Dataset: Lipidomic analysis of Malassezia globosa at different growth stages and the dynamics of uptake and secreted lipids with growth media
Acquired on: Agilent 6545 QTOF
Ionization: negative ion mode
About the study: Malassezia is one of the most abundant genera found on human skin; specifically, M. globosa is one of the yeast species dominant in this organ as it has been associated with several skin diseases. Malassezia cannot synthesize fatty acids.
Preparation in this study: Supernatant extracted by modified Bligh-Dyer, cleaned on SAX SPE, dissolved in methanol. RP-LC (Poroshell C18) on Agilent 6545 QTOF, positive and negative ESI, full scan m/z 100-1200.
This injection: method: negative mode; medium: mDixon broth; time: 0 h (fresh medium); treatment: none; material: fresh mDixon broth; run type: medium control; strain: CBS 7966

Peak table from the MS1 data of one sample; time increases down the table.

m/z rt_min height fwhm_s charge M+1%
493.281 1.24 1.1e3 4 - -
858.580 1.24 2.9e3 3 - -
514.284 1.24 2.4e3 5 1 41
1261.804 1.24 2.3e3 5 - -
522.287 1.24 2.1e3 5 - -
487.265 1.24 2.0e3 4 - -
547.296 1.24 1.7e3 5 - -
549.289 1.24 1.4e3 4 - -
809.520 1.24 1.3e3 2 - -
809.421 1.24 1.2e3 2 - -
352.250 1.24 1.1e3 4 - -
548.208 1.24 9.8e2 2 - -
505.179 1.25 2.9e3 3 1 42
290.141 1.25 2.0e3 2 - -
404.264 1.25 1.5e3 3 - -
809.286 1.25 1.5e3 2 1 74
809.398 1.25 1.3e3 3 - -
1253.825 1.25 1.2e3 3 1 82
570.294 1.25 1.1e3 3 - -
404.376 1.25 1.1e3 3 - -
883.560 1.25 1.0e3 4 - -
809.494 1.25 9.9e2 3 - -
809.639 1.25 9.8e2 3 - -
823.556 1.25 2.4e3 5 1 55
748.494 1.25 1.9e3 5 - -
421.228 1.25 1.8e3 7 - -
221.155 1.25 1.8e3 3 - -
496.298 1.25 1.5e3 4 - -
455.334 1.25 1.5e3 4 - -
527.286 1.25 1.2e3 3 - -
507.207 1.25 1.2e3 4 - -
513.287 1.25 1.1e3 5 - -
404.400 1.25 1.1e3 2 - -
596.296 1.25 1.0e3 4 - -
565.298 1.25 9.7e2 5 - -
492.297 1.26 2.8e3 4 1 44
877.490 1.26 1.9e3 4 1 68
1230.846 1.26 1.7e3 4 - -
340.205 1.26 1.5e3 5 - -
520.296 1.26 1.3e3 5 - -
